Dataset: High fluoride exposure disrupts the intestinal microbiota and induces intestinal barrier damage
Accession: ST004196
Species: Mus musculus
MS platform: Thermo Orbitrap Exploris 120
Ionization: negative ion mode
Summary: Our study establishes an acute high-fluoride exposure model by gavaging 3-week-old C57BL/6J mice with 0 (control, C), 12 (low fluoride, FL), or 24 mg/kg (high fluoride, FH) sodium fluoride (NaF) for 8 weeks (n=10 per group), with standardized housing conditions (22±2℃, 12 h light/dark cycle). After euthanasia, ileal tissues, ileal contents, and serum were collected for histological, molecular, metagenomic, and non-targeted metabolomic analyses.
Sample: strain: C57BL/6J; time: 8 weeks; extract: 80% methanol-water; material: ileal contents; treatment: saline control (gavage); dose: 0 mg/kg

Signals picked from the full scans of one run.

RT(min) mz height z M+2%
0.93 257.9739 5.1e5 - -
0.93 267.9580 4.6e5 - -
0.93 281.9852 4.0e5 - -
0.94 217.0826 2.7e6 - -
0.94 126.9526 4.7e5 - -
0.94 187.1084 1.0e6 - -
0.94 376.0006 9.0e5 - -
0.94 301.0422 7.7e5 - -
0.94 259.0567 7.5e5 - -
0.94 314.0737 5.9e5 - -
0.94 324.0498 5.6e5 - -
0.94 235.0081 5.6e5 - -
0.94 295.0598 5.3e5 - -
0.95 261.0722 3.0e6 - -
0.95 262.0596 1.8e6 - -
0.95 173.0088 1.7e6 - -
0.95 187.0720 1.5e6 - -
0.95 226.0828 1.4e6 1 -
0.95 231.0982 1.4e6 - -
0.95 378.0715 1.3e6 - -
0.95 357.0302 1.2e6 - -
0.95 145.0139 9.6e5 - -
0.95 415.9963 7.8e5 - -
0.95 375.1333 7.7e5 - -
0.95 271.0566 7.5e5 - -
0.95 385.1106 7.2e5 - -
0.95 367.9969 6.0e5 - -
0.95 122.0245 5.9e5 - -
0.95 230.0163 5.6e5 - -
0.95 394.1107 5.6e5 - -
0.95 403.9954 5.5e5 - -
0.95 376.1355 5.4e5 - -
0.95 252.0178 5.2e5 - -
0.95 201.0376 4.8e5 - -
0.95 257.0159 4.7e5 - -
0.95 313.0421 4.0e5 - -
0.95 184.9580 3.9e5 - -
0.95 275.0879 3.2e6 1 -
0.95 147.0296 2.8e6 - -
0.95 271.9899 2.6e6 1 10
0.95 342.0681 2.2e6 - -
0.95 197.9896 1.9e6 - -
0.95 180.0332 1.9e6 - -
0.95 156.0299 1.3e6 - -
0.95 457.0953 1.3e6 1 -
0.95 168.0178 1.3e6 - -
0.95 264.0001 1.2e6 - -
0.95 173.0564 1.2e6 - -
0.95 256.0934 1.2e6 - -
0.95 433.0152 1.2e6 - -
0.95 206.0488 1.1e6 - -
0.95 124.0149 1.1e6 - -
0.95 268.0491 1.1e6 1 -
0.95 292.0350 1.1e6 - -
0.95 282.0838 1.1e6 - -
0.95 266.0335 9.6e5 - -
0.95 231.0617 9.6e5 - -
0.95 210.0072 9.2e5 - -
0.95 315.0578 8.8e5 - -
0.95 330.1299 8.1e5 - -
0.95 170.9788 7.8e5 - -
0.95 216.0986 7.7e5 - -
0.95 348.0611 7.6e5 - -
0.95 341.0841 7.4e5 - -
0.95 332.1091 7.4e5 - -
0.95 443.1159 7.3e5 - -
0.95 187.0415 7.3e5 - -
0.95 343.0781 7.3e5 - -
0.95 567.0735 7.3e5 - -
0.95 204.0874 7.2e5 - -
0.95 257.0523 6.9e5 - -
0.95 238.0386 6.8e5 - -
0.95 264.0566 6.8e5 - -
0.95 299.0368 6.7e5 - -
0.95 239.0226 6.2e5 - -
0.95 215.0669 6.2e5 - -
0.95 247.0930 5.9e5 - -
0.95 432.0280 5.6e5 - -
0.95 377.0400 5.5e5 - -
0.95 247.0026 5.5e5 - -
0.95 450.1122 5.2e5 - -
0.95 311.0006 5.0e5 - -
0.95 444.0742 4.9e5 - -
0.95 392.1121 4.7e5 - -
0.95 290.0876 4.6e5 - -
0.95 286.1038 4.6e5 - -
0.95 300.0580 4.5e5 - -
0.95 204.0509 4.4e5 - -
0.95 186.0403 4.4e5 - -
0.95 236.0594 4.4e5 - -
0.95 418.1094 4.3e5 - -
0.95 334.0436 4.1e5 - -
0.95 251.0226 4.0e5 - -
0.95 322.0453 4.0e5 - -
0.95 330.0933 4.0e5 - -
0.95 458.0531 3.8e5 - -
0.95 399.1258 3.8e5 - -
0.96 372.1038 3.6e6 1 -
0.96 296.0631 2.0e6 1 -
0.96 355.1249 1.5e6 - -
0.96 286.9698 1.1e6 - -
0.96 183.0156 1.1e6 - -
0.96 293.9734 7.6e5 - -
0.96 321.0487 7.2e5 - -
0.96 397.0187 7.1e5 - -
0.96 308.0616 6.5e5 - -
0.96 337.9993 4.9e5 - -
0.96 299.9847 3.9e5 - -
0.96 306.0571 1.7e6 1 -
0.96 328.0893 1.0e6 - -
0.96 116.0351 5.4e5 - -
0.96 318.0447 5.1e5 - -
0.97 341.0282 2.6e6 - -
0.97 404.1298 1.1e6 1 -
0.97 386.0945 5.1e5 - -
0.97 240.0484 4.6e5 - -
0.97 247.9842 4.5e5 - -
0.97 196.0223 4.1e5 - -
0.98 359.0973 8.4e5 - -
0.98 316.0335 6.8e5 - -
0.98 216.9090 6.5e5 - -
0.98 196.8844 5.7e5 - -
0.98 276.0171 4.6e5 - -
0.98 235.9256 4.4e5 - -
0.98 190.0353 4.3e5 - -
0.99 248.0534 1.1e6 1 -
0.99 238.0248 4.9e5 - -
0.99 371.9691 4.9e5 - -
0.99 451.0355 1.6e6 1 38
0.99 98.9557 1.6e6 - -
0.99 300.0152 1.1e6 - -
0.99 267.1079 4.5e5 - -
1.00 399.0952 1.2e6 1 5
1.00 432.1515 4.0e5 - -
1.00 542.2134 3.1e6 1 6
1.00 163.0397 1.0e6 - -
1.00 776.1981 9.6e5 1 16
1.00 278.0334 9.5e5 - -
1.00 216.0429 8.7e5 - -
1.00 723.2870 8.2e5 1 -
1.00 591.1971 7.9e5 2 -
1.00 506.0620 5.3e5 1 -
1.00 641.1301 4.9e5 1 -
1.00 594.1374 4.6e5 1 -
1.00 424.1353 4.2e5 - -
1.00 204.0332 4.0e5 - -
1.01 221.0662 3.5e6 1 -
1.01 461.0642 2.9e6 1 4
1.01 512.0182 9.8e5 - -
1.01 229.0825 7.2e5 - -
1.01 314.0986 5.3e5 - -
1.01 217.0825 4.9e5 - -
1.01 359.1235 4.6e5 - -
1.01 226.0716 4.1e5 1 -
1.01 303.0825 4.0e5 - -
1.01 245.1137 2.5e6 1 -
1.01 373.1355 1.5e6 1 -
1.01 231.1346 5.0e5 - -
1.02 513.0255 1.2e6 1 11
1.02 206.0489 1.6e6 - -
1.02 203.1033 4.0e5 - -
1.03 325.9962 1.3e6 1 -
1.03 601.2463 4.0e5 1 -
1.03 463.1572 3.3e6 1 4
1.03 355.0442 2.6e6 1 5
1.03 331.9524 5.3e5 1 -
1.04 320.0571 7.6e5 - -
1.04 663.1421 6.9e5 1 -
1.04 746.2485 5.6e5 1 -
1.04 540.1684 3.8e5 - -
1.04 318.0602 2.0e6 - -
1.04 328.0890 8.7e5 - -
1.04 190.9281 6.6e5 - -
1.04 601.1522 4.8e5 1 30
1.05 448.1463 2.2e6 1 -
1.05 731.2377 1.3e6 1 9
1.05 648.1314 1.3e6 1 9
1.05 586.1405 7.5e5 1 34
1.05 716.2264 7.2e5 1 -
1.05 535.1530 1.9e6 1 -
1.05 550.1639 1.1e6 1 -
1.05 633.1206 7.5e5 1 -
1.05 510.1581 5.4e5 - -
1.05 357.1041 4.3e5 - -
1.05 596.1689 4.1e5 - -
1.05 332.1092 4.1e5 - -
1.06 303.0495 3.1e6 1 34
1.06 495.1470 1.1e6 1 -
1.06 408.1403 1.1e6 1 -
1.06 219.0770 1.0e6 - -
1.06 474.1023 9.9e5 1 -
1.06 96.9616 6.3e5 - -
1.06 335.0600 4.1e5 - -
1.06 325.0339 3.6e6 1 7
1.06 255.9949 1.3e6 - -
1.06 411.0850 1.3e6 1 -
1.06 260.0229 1.3e6 - -
1.06 315.9795 8.3e5 - -
1.06 330.0684 7.7e5 - -
1.06 222.0438 6.3e5 - -
1.06 317.0620 5.2e5 - -
1.06 400.1102 4.7e5 - -
1.06 343.0773 2.2e6 1 -
1.06 385.0992 1.0e6 - -
1.06 356.1087 9.3e5 - -
1.06 231.1345 7.8e5 - -
1.06 371.0215 7.3e5 1 -
1.06 187.1085 6.3e5 - -
1.06 285.0610 5.9e5 - -
1.06 341.0108 4.7e5 - -
1.06 393.0964 4.0e5 - -
1.07 534.1689 2.2e6 1 -
1.07 249.0069 1.9e6 1 -
1.07 358.1608 8.6e5 - -
1.07 294.0646 7.9e5 - -
1.07 216.0509 6.6e5 - -
1.07 204.0873 6.4e5 - -
1.07 405.1617 6.4e5 - -
1.07 232.0822 5.2e5 - -
1.07 71.0137 4.8e5 - -
1.07 165.0223 4.8e5 - -
1.07 447.1624 2.9e6 1 -
1.07 73.0294 2.3e6 - -
1.07 218.0666 1.5e6 1 -
1.07 494.1630 1.0e6 - -
1.07 217.1190 9.7e5 - -
1.07 147.0296 8.5e5 - -
1.07 549.1804 7.6e5 - -
1.07 173.0928 5.9e5 - -
1.07 440.0824 4.6e5 - -
1.08 205.0713 1.0e6 - -
1.08 497.1077 9.8e5 1 -
1.08 99.0085 9.4e5 - -
1.08 582.1969 6.9e5 - -
1.08 243.0982 6.4e5 - -
1.08 427.1457 5.3e5 - -
1.08 386.0377 4.5e5 - -
1.08 312.0943 3.8e6 1 -
1.08 631.1525 3.5e6 1 9
1.08 569.1619 3.5e6 1 29
1.08 800.2812 2.2e6 - -
1.08 329.0844 1.5e6 1 -
1.08 382.0996 1.2e6 1 -
1.08 334.0762 1.1e6 1 -
1.08 466.1680 5.5e5 - -
1.08 434.1171 4.9e5 - -
1.08 898.2491 4.9e5 - -
1.09 356.1201 6.5e5 - -
1.09 664.2436 5.6e5 - -
1.09 280.0853 4.3e5 - -
1.09 836.2574 3.8e5 - -
1.09 785.2704 1.3e6 1 -
1.09 88.0402 1.1e6 - -
1.09 591.1685 6.7e5 1 -
1.10 554.1508 1.2e6 1 30
1.10 370.1357 7.2e5 - -
1.10 262.0675 4.3e5 - -
1.10 382.1357 3.6e6 1 -
1.10 770.2597 1.8e6 1 10
1.10 616.1418 1.0e6 1 -
1.10 341.1092 5.0e5 - -
1.10 369.1036 4.7e5 - -
1.10 235.0486 3.8e5 - -
1.11 314.0735 1.7e6 - -
1.11 190.0717 7.1e5 - -
1.11 601.1307 5.5e5 1 -
1.11 231.0981 5.2e5 - -
1.11 755.2489 2.1e6 1 13
1.11 263.0226 1.7e6 - -
1.11 259.1294 1.0e6 - -
1.11 539.1398 9.5e5 - -
1.11 317.0982 9.5e5 - -
1.11 135.0322 6.0e5 - -
1.11 346.1246 4.9e5 - -
1.11 576.1578 4.8e5 - -
1.11 200.0560 4.6e5 - -
1.12 324.0717 2.5e6 1 -
1.12 567.1861 1.5e6 1 14
1.12 250.0387 1.3e6 1 -
1.12 112.9370 9.7e5 - -
1.12 262.1289 7.9e5 1 -
1.12 688.1769 6.4e5 1 -
1.12 432.1515 6.3e5 1 -
1.12 525.1451 4.4e5 - -
1.12 534.0583 3.9e5 - -
1.12 252.0751 1.5e6 - -
1.12 319.0653 1.2e6 - -
1.12 252.0544 9.3e5 - -
1.13 358.1245 1.4e6 - -
1.13 482.0969 1.3e6 - -
1.13 308.0803 8.0e5 1 -
1.13 263.0767 2.2e6 1 -
1.13 491.1925 1.8e6 1 6
1.13 88.9878 1.8e6 - -
1.13 576.2816 1.1e6 1 -
1.13 96.9693 8.8e5 - -
1.13 174.0768 8.2e5 - -
1.13 261.1815 4.6e5 - -
1.14 361.1057 3.7e6 1 13
1.14 351.0767 6.3e5 - -
1.14 215.1033 5.4e5 - -
1.14 265.9882 2.0e6 1 35
1.14 412.0597 1.6e6 1 -
1.14 235.0720 9.8e5 - -
1.14 274.0219 5.3e5 - -
1.14 406.1034 1.2e6 1 -
1.14 360.0977 5.7e5 - -
1.14 257.9565 5.2e5 - -
1.14 201.1240 4.6e5 - -
1.14 248.0227 4.1e5 - -
1.15 125.0354 2.2e6 1 -
1.15 420.1976 4.2e5 - -
1.15 281.9735 1.1e6 - -
1.15 411.0850 6.1e5 - -
1.15 181.0000 5.7e5 - -
1.15 281.9903 4.6e5 - -
1.15 147.0660 3.9e5 - -
1.16 237.0910 3.6e6 1 6
1.16 186.0768 9.8e5 1 -
1.16 255.9595 7.6e5 - -
1.16 327.9786 4.7e5 - -
1.16 96.9625 4.9e5 - -
1.17 283.0678 1.0e6 1 -
1.17 230.1141 9.5e5 1 -
1.17 96.9692 7.3e5 - -
1.17 338.0510 5.7e5 - -
1.17 215.0324 4.7e5 - -
1.17 241.0461 4.5e5 1 -
1.20 75.0086 1.5e6 - -
1.21 293.0540 2.9e6 - -
1.21 295.0508 9.4e5 - -
1.22 320.0728 2.9e6 1 3
1.22 303.0827 1.9e6 1 3
1.22 257.0774 2.1e6 1 -
1.22 355.0442 8.6e5 1 -
1.22 250.0749 4.4e5 - -
1.23 219.0771 1.6e6 - -
1.23 238.0208 6.6e5 1 10
1.23 96.9692 6.4e5 - -
1.24 296.0994 6.9e5 1 -
1.25 88.9879 2.2e6 - -
1.26 346.1246 4.0e5 1 -
1.28 75.0087 1.3e6 - -
1.33 196.8845 1.0e6 - -
1.34 96.9692 5.4e5 - -
1.34 88.9879 1.9e6 - -
1.39 296.0994 1.1e6 1 -
1.40 88.9879 1.8e6 - -
1.42 96.9692 4.8e5 - -
1.42 88.9879 1.8e6 - -
1.45 88.9879 1.8e6 - -
1.47 96.9694 4.7e5 - -
1.48 281.0886 1.4e6 1 -
1.48 205.8393 4.4e5 - -
1.50 207.8363 4.0e5 - -
1.50 88.9879 1.8e6 - -
1.54 343.0804 1.0e6 - -
1.54 345.0381 7.5e5 1 -
1.56 75.0086 1.5e6 1 -
1.57 88.9878 2.1e6 - -
1.57 340.1027 9.8e5 1 5
1.58 75.0086 1.5e6 1 -
1.60 375.9758 4.6e5 - -
1.61 278.0627 2.7e6 - -
1.61 160.8417 2.0e6 - -
1.61 331.1139 1.0e6 1 -
1.61 402.9265 4.7e5 - -
1.62 88.9878 2.3e6 - -
1.62 111.0198 4.1e5 - -
1.63 386.0043 1.2e6 - -
1.63 519.1487 1.1e6 - -
1.63 377.0102 7.4e5 1 -
1.63 403.9205 3.3e6 - -
1.63 339.0490 3.1e6 - -
1.63 235.0818 2.2e6 - -
1.63 430.1821 1.2e6 1 7
1.63 519.1754 1.1e6 1 -
1.63 477.1716 6.2e5 1 -
1.63 329.0982 5.3e5 - -
1.64 188.0924 3.6e6 1 -
1.64 202.0717 1.5e6 - -
1.64 341.0067 1.1e6 1 -
1.64 405.9174 1.0e6 - -
1.64 375.0524 8.5e5 1 -
1.64 387.0122 1.4e6 1 -
1.64 164.8358 6.8e5 - -
1.64 317.0980 5.3e5 - -
1.65 404.9235 4.4e5 - -
1.66 197.8075 2.4e6 - -
1.66 162.8387 1.9e6 - -
1.66 195.8105 1.9e6 - -
1.66 199.8046 1.1e6 - -
1.67 367.9438 7.4e5 1 -
1.67 180.8992 4.8e5 - -
1.68 88.9878 2.3e6 1 -
1.68 146.9383 1.6e6 - -
1.69 189.8577 2.0e6 - -
1.69 365.9468 1.1e6 - -
1.69 187.8606 3.1e6 - -
1.69 214.8795 7.3e5 - -
